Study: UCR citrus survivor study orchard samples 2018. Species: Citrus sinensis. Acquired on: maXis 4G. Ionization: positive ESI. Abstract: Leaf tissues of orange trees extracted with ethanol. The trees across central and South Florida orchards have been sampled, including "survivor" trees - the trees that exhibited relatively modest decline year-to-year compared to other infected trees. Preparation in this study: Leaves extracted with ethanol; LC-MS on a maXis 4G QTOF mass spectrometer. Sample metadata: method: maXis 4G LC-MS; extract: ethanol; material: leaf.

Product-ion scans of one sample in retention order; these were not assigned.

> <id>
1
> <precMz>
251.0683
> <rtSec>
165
Peak m/z	relative abundance
85.0281	11
95.0844	11
105.0321	10
109.0271	7
114.9472	10
141.0711	8
145.1019	13
150.0613	10
155.0438	12
166.0537	8
167.0328	7
169.0915	11
175.0364	14
192.0016	9
193.0736	11
204.1431	11
210.9418	11
221.9500	14
235.0663	18
235.1640	10
245.0399	13
251.0693	100

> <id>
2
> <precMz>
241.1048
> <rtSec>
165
Peak m/z	relative abundance
121.0682	2
130.0637	2
131.0476	5
145.0626	2
150.0630	2
173.0577	5
175.0406	2
177.0087	2
183.0648	2
187.0396	4
189.0545	9
193.1241	2
196.0788	2
204.7973	2
215.0790	2
215.1162	2
226.0661	2
227.0916	2
228.0727	2
229.0559	3
239.0829	4
241.1058	100

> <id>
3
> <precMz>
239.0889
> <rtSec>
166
Peak m/z	relative abundance
93.0722	1
119.0530	1
131.0612	2
136.1178	2
146.1026	2
155.9777	3
156.0808	1
160.1183	2
162.0283	1
165.0213	2
167.0327	1
170.0945	2
203.0698	2
208.0808	2
212.1056	1
214.0828	2
215.0365	1
217.9753	2
220.0173	2
220.1774	2
223.0446	2
239.0891	100

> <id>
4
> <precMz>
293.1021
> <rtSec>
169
Peak m/z	relative abundance
120.0807	5
147.0443	3
163.0370	3
165.0159	3
177.0549	3
178.0266	10
189.0554	6
191.0328	8
193.0093	9
194.1191	5
206.0244	3
217.0505	6
219.0301	4
221.0448	100
222.0490	10
223.0505	4
231.1032	3
247.1008	6
251.0688	22
269.0790	3
275.0879	12
293.1025	97

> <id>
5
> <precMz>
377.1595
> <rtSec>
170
Peak m/z	relative abundance
85.0273	21
97.0639	19
120.0856	21
121.0277	28
121.0648	30
147.0438	100
175.0367	74
176.0457	25
177.0518	16
199.1467	19
203.0751	24
211.0282	16
229.0309	90
229.0810	27
231.1028	70
257.0810	35
285.0997	20
297.1472	32
315.0747	17
326.0450	17
341.0690	18
375.0608	51

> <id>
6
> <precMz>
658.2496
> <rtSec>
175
Peak m/z	relative abundance
160.0758	2
162.0556	2
188.0689	9
190.0859	4
192.0656	2
206.0817	2
207.0667	5
218.0813	34
219.0844	6
225.0801	1
240.1011	5
242.0809	5
257.1063	2
272.1281	23
273.1312	4
290.1384	53
291.1414	13
292.1471	1
658.2491	100

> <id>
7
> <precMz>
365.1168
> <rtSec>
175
Peak m/z	relative abundance
137.0596	3
147.0460	3
174.0539	15
186.0548	4
202.0845	4
207.0663	3
216.1010	7
226.0857	4
244.0971	100
245.1008	12
365.1178	13

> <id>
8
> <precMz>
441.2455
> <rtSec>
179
Peak m/z	relative abundance
122.0268	3
131.0514	3
135.0795	3
135.1161	3
159.1156	3
167.0700	5
177.0834	3
192.0671	3
195.1385	7
198.0589	3
203.0695	3
229.0787	3
233.0876	4
259.0428	3
259.1019	4
265.1102	4
289.0543	3
314.0822	3
331.1205	3
377.2312	3
439.2283	41
441.2468	100

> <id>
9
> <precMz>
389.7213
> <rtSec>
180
Peak m/z	relative abundance
86.0973	24
99.0450	12
127.0352	17
161.0956	16
175.0384	36
197.1172	13
207.0627	11
207.1034	11
229.0845	51
231.1007	27
298.1651	15
307.0769	11
340.2038	52
341.2038	19
346.2276	11
349.1392	55
354.2037	26
354.7024	11
375.7198	45
376.1434	10
376.2225	15
389.7215	100

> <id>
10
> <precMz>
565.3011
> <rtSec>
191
Peak m/z	relative abundance
119.0834	27
127.0406	23
161.1315	31
165.0582	19
167.0739	19
175.0386	34
177.0557	27
178.1585	38
189.0520	20
193.0698	32
194.0706	19
207.0638	100
211.1462	24
223.1478	19
224.1036	29
242.1175	22
256.1338	84
293.1939	18
321.1860	19
327.1607	34
427.2492	33
503.2483	19

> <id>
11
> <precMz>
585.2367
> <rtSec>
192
Peak m/z	relative abundance
159.1190	28
165.0499	24
175.0374	38
183.0990	28
205.0491	28
207.0660	71
243.1246	24
259.0953	33
274.0721	68
327.1602	100
328.1653	29
349.1457	64
350.1450	27
352.0757	25
409.2414	28
427.2411	34
427.2687	34
428.2524	30
436.1232	54
437.1257	30
445.2596	42
583.2390	31

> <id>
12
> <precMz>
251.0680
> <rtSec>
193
Peak m/z	relative abundance
120.0790	9
121.0307	15
125.0974	8
127.0363	7
131.0506	6
133.0316	5
140.0477	6
163.0336	4
166.0506	21
167.0451	8
183.0836	7
191.0340	13
193.0452	5
193.1225	12
196.0524	9
196.0984	9
201.0954	5
216.0421	7
220.0651	6
234.1169	8
237.1226	11
251.0704	100

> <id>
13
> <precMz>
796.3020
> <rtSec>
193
Peak m/z	relative abundance
77.0391	2
85.0273	3
105.0333	28
106.0358	2
127.0390	7
167.0705	2
203.0703	2
207.0668	8
224.1076	100
225.1124	14
242.1189	59
243.1187	10
271.0797	3
289.0943	2
291.1040	2
415.1251	4
656.2491	4
657.2383	3
692.2490	3
793.3227	3
796.2945	3

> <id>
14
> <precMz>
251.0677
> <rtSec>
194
Peak m/z	relative abundance
85.0647	5
100.0844	5
115.0526	6
135.1159	7
137.0946	5
147.0420	7
148.0481	6
162.0158	6
166.0594	8
175.1473	7
176.0434	10
192.0838	6
206.0860	5
207.1052	7
216.0800	6
220.0666	8
222.0546	6
225.1489	6
235.0878	10
237.0732	30
249.1115	6
251.0675	100

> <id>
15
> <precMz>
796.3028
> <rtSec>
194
Peak m/z	relative abundance
105.0338	30
127.0384	20
145.0479	9
147.0436	8
157.0676	7
159.0419	8
165.0535	16
175.0387	7
177.0543	9
189.0568	8
192.0667	12
203.0670	8
207.0649	21
224.1064	100
225.1099	20
229.0838	19
242.1190	31
243.1116	12
245.0827	7
246.0858	7
297.1142	7
433.1374	10

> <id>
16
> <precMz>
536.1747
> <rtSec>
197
Peak m/z	relative abundance
113.0203	9
134.0573	2
175.0394	4
202.0853	2
207.0671	5
231.1023	9
233.0779	3
259.0986	6
272.1255	3
274.1472	3
277.1030	2
281.0814	10
288.1205	32
289.1248	6
299.0924	6
300.0883	1
369.1240	2
372.1121	2
393.1559	2
492.1834	4
493.1907	2
536.1754	100

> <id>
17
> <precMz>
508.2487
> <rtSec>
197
Peak m/z	relative abundance
130.0663	28
203.1775	10
207.0679	21
235.1253	9
249.1107	9
251.0685	88
252.0756	10
259.0981	38
261.0766	15
264.1003	15
269.0790	20
277.1063	14
281.0786	100
282.0819	17
289.0522	17
299.0872	15
442.7018	15
443.2003	16
452.2180	9
499.2556	10
499.7453	12
508.2505	78

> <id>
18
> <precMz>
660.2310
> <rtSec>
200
Peak m/z	relative abundance
119.0498	7
119.0864	7
145.0281	13
147.0445	8
149.0991	8
165.0890	6
173.0892	7
175.0396	31
177.0544	59
178.0588	8
179.0759	6
207.0664	100
208.0674	22
231.1018	6
292.1201	46
293.1190	7
369.1163	9
403.2007	13
481.3058	6
558.2172	6
657.1917	7
658.2195	6

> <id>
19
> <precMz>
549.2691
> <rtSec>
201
Peak m/z	relative abundance
86.0959	38
121.0640	39
128.0592	39
135.1172	55
145.1035	47
147.0439	39
171.1180	40
177.0627	39
185.0848	50
207.0648	100
215.1097	37
221.1893	40
263.1698	39
271.0889	43
289.0525	50
299.1679	48
317.1778	43
407.2181	47
435.2093	51
471.2407	39
489.2522	73
490.2566	60

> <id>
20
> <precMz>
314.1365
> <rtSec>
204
Peak m/z	relative abundance
129.0635	4
145.0459	4
154.0356	4
160.0773	4
163.0366	7
169.0808	4
178.0608	4
181.0866	6
182.0580	6
195.1009	4
196.1114	7
199.1134	12
229.0659	4
257.1144	4
272.1117	6
272.1335	5
279.0389	5
282.1103	4
287.0839	4
312.1232	4
312.2174	4
314.1365	100

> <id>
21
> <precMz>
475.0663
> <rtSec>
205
Peak m/z	relative abundance
134.0594	6
175.0383	12
199.1745	4
203.0710	19
207.0627	5
217.1202	5
229.0868	27
245.0800	6
251.0671	22
267.0628	21
310.1071	5
371.0585	9
372.0548	6
390.1042	4
395.1108	4
410.0964	6
440.1135	12
442.1199	4
454.1201	6
472.1400	43
473.1467	21
475.0664	100

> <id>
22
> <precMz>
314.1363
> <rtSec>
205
Peak m/z	relative abundance
138.0770	10
149.0577	7
155.0723	7
175.0409	12
203.0337	7
210.0935	8
215.0738	7
231.0759	8
255.1043	14
257.0784	13
266.1441	8
268.0508	9
271.1034	7
282.6886	7
288.0806	7
290.1247	8
292.1075	7
297.1469	7
298.0710	10
298.1502	15
312.1514	14
314.1394	100

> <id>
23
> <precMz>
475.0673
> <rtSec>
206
Peak m/z	relative abundance
159.0802	5
159.1217	3
175.0372	13
177.0522	4
185.0965	4
203.0697	14
217.1220	5
229.0856	10
243.0680	4
251.0740	10
267.0645	19
268.0595	4
269.0761	4
285.0730	5
310.1078	14
311.1076	5
371.0547	7
440.1152	4
472.1484	25
473.1454	12
473.1841	4
475.0677	100

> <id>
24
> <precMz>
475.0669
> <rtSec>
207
Peak m/z	relative abundance
127.0031	4
159.0829	2
175.0381	8
177.0602	2
187.0385	5
203.0699	22
204.0705	2
229.0873	8
231.1023	2
245.0895	2
251.0679	8
267.0620	18
268.0655	8
285.0760	7
327.0703	2
343.0588	2
371.0177	2
371.0584	9
459.2708	2
472.1435	3
473.1635	3
475.0675	100

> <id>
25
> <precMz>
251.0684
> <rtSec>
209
Peak m/z	relative abundance
77.0400	6
83.0486	7
121.0309	7
122.0284	7
129.0725	9
135.0450	7
145.0629	7
166.0490	100
175.0596	7
187.1197	7
190.0530	14
190.0852	14
191.0952	8
194.1045	7
204.0231	10
205.0407	7
209.0800	8
212.0732	47
227.0704	15
231.1423	8
233.1212	12
249.1348	8

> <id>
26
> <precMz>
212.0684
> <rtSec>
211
Peak m/z	relative abundance
84.9625	6
107.9782	4
129.0674	4
133.1027	4
143.9947	5
151.0823	5
155.0880	5
155.1342	4
162.0080	5
166.0226	5
180.0396	4
186.0462	4
188.0468	5
189.0499	4
194.0988	6
194.1359	4
195.0639	11
195.1404	8
196.0839	5
197.0649	5
208.0606	6
212.0699	100

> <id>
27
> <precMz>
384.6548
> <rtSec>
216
Peak m/z	relative abundance
83.0852	7
105.0315	10
109.0284	7
133.1003	12
136.0770	17
159.0757	6
169.1297	8
177.0591	8
194.0144	8
211.1374	8
267.1134	7
278.0102	8
284.0582	9
285.1146	10
307.1813	7
312.2135	7
326.1316	12
361.6585	8
363.1475	16
376.1505	8
376.6542	8
384.6555	100

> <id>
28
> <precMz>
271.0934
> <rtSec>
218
Peak m/z	relative abundance
105.0351	7
128.0647	6
134.0599	15
143.1037	7
166.0694	6
172.0782	6
172.9878	10
173.1177	6
177.0016	6
177.0887	7
177.1271	8
182.0920	15
187.0639	7
195.1348	8
202.0853	12
211.1000	8
218.0801	15
226.0868	18
253.1756	6
254.1492	9
255.1231	8
271.0955	100

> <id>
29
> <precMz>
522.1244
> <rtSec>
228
Peak m/z	relative abundance
137.0599	2
145.0984	2
203.0645	3
213.0953	2
220.0941	4
229.0898	2
231.0530	5
245.0868	5
259.0442	2
267.0622	23
272.0937	3
274.0707	100
275.0730	17
276.0739	3
281.0755	2
301.1091	3
520.1722	5
520.2275	2
522.1245	53

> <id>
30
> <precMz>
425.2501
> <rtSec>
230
Peak m/z	relative abundance
133.0634	1
143.0868	2
161.1309	2
168.0504	1
176.0429	1
185.1168	2
213.0520	2
219.0688	3
237.1017	1
241.1705	1
263.1015	2
264.0449	2
265.1067	1
273.0617	2
367.2054	1
379.1592	1
389.1447	2
408.2772	2
409.1418	2
414.1210	1
423.2310	10
425.2517	100

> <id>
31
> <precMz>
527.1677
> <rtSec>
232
Peak m/z	relative abundance
119.0855	3
131.0488	30
134.0622	5
134.0999	4
157.0997	3
214.1226	5
219.1765	3
243.1006	7
264.1405	20
267.0622	24
268.0642	4
281.0788	19
282.0784	4
282.1490	16
283.0940	100
284.0972	19
284.1816	4
285.0975	4
302.1784	4
320.1877	5
471.2424	3
482.1216	6

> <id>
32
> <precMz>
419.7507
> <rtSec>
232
Peak m/z	relative abundance
137.0612	20
176.0687	20
177.1033	18
181.0503	22
187.1161	18
191.0807	22
206.0814	33
211.1330	19
241.1488	34
244.0634	25
269.1586	22
274.1031	25
297.6956	24
346.2193	75
346.7191	41
363.2022	40
371.2187	24
371.7261	31
384.2320	48
405.7523	92
406.2570	26
419.7517	100

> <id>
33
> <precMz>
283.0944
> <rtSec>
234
Peak m/z	relative abundance
109.1026	2
135.1163	3
144.0855	3
156.0811	15
167.0798	2
182.0949	2
183.0723	3
186.0923	2
198.0903	11
213.0398	42
214.0448	10
214.0934	2
215.0547	2
238.2247	2
240.1349	3
243.1079	2
254.0800	2
254.1523	2
267.0975	2
268.1370	3
281.0767	2
283.0957	100

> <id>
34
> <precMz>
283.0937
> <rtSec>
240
Peak m/z	relative abundance
168.0787	3
180.0796	14
181.0876	20
182.0949	2
183.1033	5
184.1112	7
195.1068	4
196.1119	100
197.1138	12
198.1319	3
210.1257	5
211.1325	2
224.1057	5
226.1221	5
248.1449	3
253.0839	2
266.1527	9
283.0936	70

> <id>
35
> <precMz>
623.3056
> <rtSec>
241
Peak m/z	relative abundance
147.0461	29
147.1156	32
171.1183	52
175.0370	59
185.0807	26
187.1060	30
195.1101	31
204.0651	38
209.0890	26
219.0637	53
247.0947	33
281.1884	28
283.0922	78
324.1580	33
381.2444	28
399.2545	28
423.2557	41
424.2552	34
441.2637	100
442.2660	31
459.2735	68
460.2860	49

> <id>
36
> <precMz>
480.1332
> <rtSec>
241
Peak m/z	relative abundance
144.0804	5
159.1156	3
172.0762	7
176.0686	2
188.0734	3
190.0819	3
202.0851	18
214.0860	2
229.0882	3
239.0926	9
240.1035	4
244.1303	12
249.0736	17
251.0659	15
252.0658	2
254.1215	4
272.1273	100
273.1317	16
304.0980	5
377.2473	2
459.2726	3
480.1333	20

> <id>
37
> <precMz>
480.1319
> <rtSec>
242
Peak m/z	relative abundance
127.0381	3
147.0784	2
159.0800	2
172.0740	8
175.1103	3
187.0396	3
197.0799	2
202.0863	13
203.0855	3
221.1153	3
244.1334	12
249.0738	34
250.0791	10
251.0706	19
252.0706	6
254.1235	3
259.1029	3
272.1282	100
273.1311	19
304.1015	6
459.2707	5
480.1364	20

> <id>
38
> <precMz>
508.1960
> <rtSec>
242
Peak m/z	relative abundance
105.0338	45
109.1029	4
119.0852	5
121.0647	10
122.0605	4
138.0894	10
181.0892	4
187.0399	4
219.0629	4
238.0276	3
242.0808	5
245.0807	4
249.0743	100
250.0746	8
251.0702	21
281.0802	35
282.0793	4
283.0924	12
289.0575	4
299.0864	7
506.0984	3
508.1928	13

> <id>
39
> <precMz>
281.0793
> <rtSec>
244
Peak m/z	relative abundance
97.0702	6
158.0796	10
181.0845	7
192.9839	9
195.0805	7
203.1790	7
211.0459	9
221.0827	7
224.0646	7
233.0448	11
236.1499	10
238.0847	7
240.0997	7
249.0811	7
260.0417	10
263.0887	7
263.1633	7
264.1486	13
265.1434	9
274.0944	10
279.1929	10
281.0806	100

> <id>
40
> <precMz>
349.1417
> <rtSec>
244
Peak m/z	relative abundance
79.0528	7
81.0349	5
119.0863	6
121.0277	5
131.0885	5
139.0334	6
154.1069	5
169.0531	5
172.0752	5
173.0783	5
178.0600	5
187.0716	5
201.0548	5
255.1664	5
273.1837	6
287.0688	5
313.1406	5
320.1503	6
330.1123	5
332.2217	5
347.1343	5
349.1440	100

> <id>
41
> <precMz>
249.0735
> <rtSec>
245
Peak m/z	relative abundance
85.0288	8
86.0580	7
89.0024	9
128.0402	7
129.0672	3
136.0664	7
155.0368	8
165.0502	6
176.0444	5
179.0679	7
181.0393	3
193.0349	5
193.0837	9
195.0605	9
201.0742	5
203.1456	5
217.0396	6
229.0828	6
234.1299	7
235.1037	5
243.1837	4
249.0746	100

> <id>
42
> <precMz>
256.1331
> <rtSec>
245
Peak m/z	relative abundance
159.0746	4
161.0588	4
171.0805	5
188.0679	4
189.0542	12
201.0528	14
203.0330	6
205.0493	23
209.0857	6
213.0518	5
215.0602	6
217.0519	8
217.0893	4
224.1080	13
226.0861	29
227.0700	31
229.0486	90
231.0683	4
240.0995	4
243.0568	5
244.0708	8
256.1343	100

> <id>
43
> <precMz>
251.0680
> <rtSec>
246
Peak m/z	relative abundance
84.9602	6
105.0329	6
108.0881	6
127.0428	6
131.0465	8
132.0414	7
173.0561	8
190.0801	6
191.0813	7
193.0752	3
214.1680	4
234.1270	15
249.1343	9
251.0702	100

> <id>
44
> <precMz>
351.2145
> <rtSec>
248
Peak m/z	relative abundance
133.0974	4
146.1198	4
147.0446	4
165.0688	4
186.0360	3
198.8449	4
229.2006	4
230.1171	4
241.1411	4
271.2046	4
272.1652	4
273.0856	3
275.2237	4
275.2793	3
294.2418	6
328.1059	4
336.2440	4
338.1144	3
349.0948	3
349.1451	47
349.1959	6
351.2134	100

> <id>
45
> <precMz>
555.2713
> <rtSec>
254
Peak m/z	relative abundance
145.0656	36
175.0772	48
176.0703	28
181.0886	33
226.0944	33
249.0918	31
250.0875	29
259.1027	30
271.0965	28
296.1276	100
298.1401	29
327.1574	64
337.1104	29
343.0912	30
359.1300	27
373.1544	27
380.1404	33
447.2039	28
460.2002	30
476.2310	34
506.2312	64
507.2451	49

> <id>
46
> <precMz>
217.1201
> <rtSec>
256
Peak m/z	relative abundance
111.0426	2
117.0663	1
130.0648	1
131.0501	4
134.0122	2
141.0961	1
145.0988	2
147.0370	1
149.0291	2
157.0933	2
159.0701	2
160.0499	2
166.0206	2
170.0430	2
170.1957	2
174.0325	4
189.0555	2
189.0743	1
199.1426	2
202.0238	12
203.0649	2
217.1211	100

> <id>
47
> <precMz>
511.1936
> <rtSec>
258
Peak m/z	relative abundance
129.0685	10
131.0858	10
149.0943	13
173.0981	8
187.0731	9
189.1246	9
251.0675	46
259.1050	8
269.0822	8
279.1350	9
281.0782	44
282.0792	15
289.0532	11
341.2286	8
383.1845	8
385.2090	12
424.1227	11
440.1105	20
471.2108	11
491.2388	12
509.2404	29
511.1960	100

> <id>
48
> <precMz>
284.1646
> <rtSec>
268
Peak m/z	relative abundance
142.0636	18
165.0911	11
168.0779	30
169.0903	15
180.0801	19
181.0893	49
182.0984	19
183.1012	13
184.1101	16
200.1122	11
212.1078	24
214.1229	39
227.0647	10
230.0471	10
242.1154	27
244.1036	12
253.0885	12
256.0581	12
256.1746	27
266.1624	17
273.0646	28
284.1679	100

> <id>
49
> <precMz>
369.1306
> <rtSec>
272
Peak m/z	relative abundance
81.0693	36
116.9787	23
123.0471	20
124.0608	25
175.0392	39
181.1303	24
206.1300	20
214.0536	29
238.0934	22
245.0802	23
256.0625	21
281.0683	40
285.0631	25
286.0689	46
296.0986	56
331.2174	24
341.1494	25
343.0837	35
349.2144	21
349.2454	26
365.0612	25
369.1354	100

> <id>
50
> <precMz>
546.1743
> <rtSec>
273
Peak m/z	relative abundance
245.0822	4
267.0642	38
268.0669	5
285.0757	6
286.0786	3
301.1100	6
302.1006	100
303.1039	14

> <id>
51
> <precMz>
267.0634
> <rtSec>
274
Peak m/z	relative abundance
81.0659	5
131.0859	5
135.1136	7
136.0383	6
145.0648	6
154.0625	5
164.0545	6
180.0798	5
189.0766	6
195.0730	6
205.1976	6
208.1096	6
210.0897	7
220.1160	6
223.0525	5
228.1562	5
235.0914	5
247.0981	9
250.1636	8
251.0932	6
251.2018	22
267.0639	100

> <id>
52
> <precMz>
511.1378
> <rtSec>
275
Peak m/z	relative abundance
105.0326	6
123.0438	19
135.0834	8
157.0705	5
165.0565	14
217.1317	6
245.0835	15
246.0847	8
251.0677	31
256.1352	16
259.1017	6
265.0894	13
267.0641	100
268.0695	19
281.0794	48
285.0742	15
413.2291	11
427.2234	33
427.7213	14
491.1999	5
509.2481	7
511.1407	28

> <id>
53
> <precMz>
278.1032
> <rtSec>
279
Peak m/z	relative abundance
95.0474	2
113.0592	24
121.0281	21
133.0294	3
166.0499	100
167.0522	7
246.0781	2
278.1048	14

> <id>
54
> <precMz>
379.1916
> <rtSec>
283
Peak m/z	relative abundance
95.0107	20
112.9752	4
113.0244	5
137.0641	6
159.0091	100
160.0107	5
161.0061	12
163.1479	5
165.0749	4
175.0376	8
189.0512	6
225.1126	5
229.0817	9
257.0836	12
259.0959	5
263.1012	4
277.1773	6
282.0809	6
313.1459	11
317.1414	5
377.1974	6
377.2291	15

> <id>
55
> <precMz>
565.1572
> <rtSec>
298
Peak m/z	relative abundance
229.0812	5
257.0701	3
258.0759	3
272.0919	25
273.1006	3
287.0831	3
294.0739	100
295.0146	2
295.0768	17
296.0799	4
310.0381	3
312.0835	2
328.0506	3
346.0602	3
545.2720	2
552.1111	3

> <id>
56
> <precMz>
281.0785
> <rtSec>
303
Peak m/z	relative abundance
77.0382	1
81.0679	1
107.0489	1
135.0551	1
159.0684	1
161.0107	1
171.1053	1
183.0648	1
194.0929	1
195.1049	1
213.0581	1
221.0732	1
227.0675	1
234.1364	1
266.0605	1
281.0797	100

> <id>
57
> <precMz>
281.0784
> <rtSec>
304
Peak m/z	relative abundance
117.0333	3
121.0635	2
147.0400	2
155.0627	2
165.0345	2
191.0305	6
192.1438	4
197.2238	3
203.1565	2
205.0492	3
208.1091	4
218.1207	2
220.1090	2
220.1370	3
221.0927	3
221.1284	3
244.1240	3
261.0619	2
264.1396	2
269.1413	3
278.0203	2
281.0797	100

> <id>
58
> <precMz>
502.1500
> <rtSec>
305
Peak m/z	relative abundance
131.0508	2
175.0394	2
189.0522	2
205.0491	5
213.0529	2
229.0817	2
242.0790	4
243.0522	9
243.1010	3
257.0710	3
258.0763	100
258.1492	2
259.0805	11
261.1112	4
285.1104	3
502.1511	16

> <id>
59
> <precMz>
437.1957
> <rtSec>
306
Peak m/z	relative abundance
169.0985	23
183.0829	17
183.1158	18
185.1317	21
207.1167	22
229.1239	35
235.1120	25
249.1662	18
251.1444	18
261.1258	21
281.1123	22
295.1674	19
313.1798	59
331.1324	30
331.1726	19
341.1715	22
350.1573	17
363.1973	20
377.1424	31
391.1882	34
392.1960	21
437.2004	100

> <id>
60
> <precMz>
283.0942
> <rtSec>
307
Peak m/z	relative abundance
111.0043	23
111.1176	26
167.1351	33
181.0490	24
184.1057	27
189.0514	23
190.9982	23
199.1035	29
211.0949	29
212.1020	24
224.1122	32
233.0992	26
239.2104	34
242.0984	43
248.1496	58
252.1443	25
258.0794	25
263.0477	29
267.1032	39
267.1961	49
281.0799	72
283.0958	100
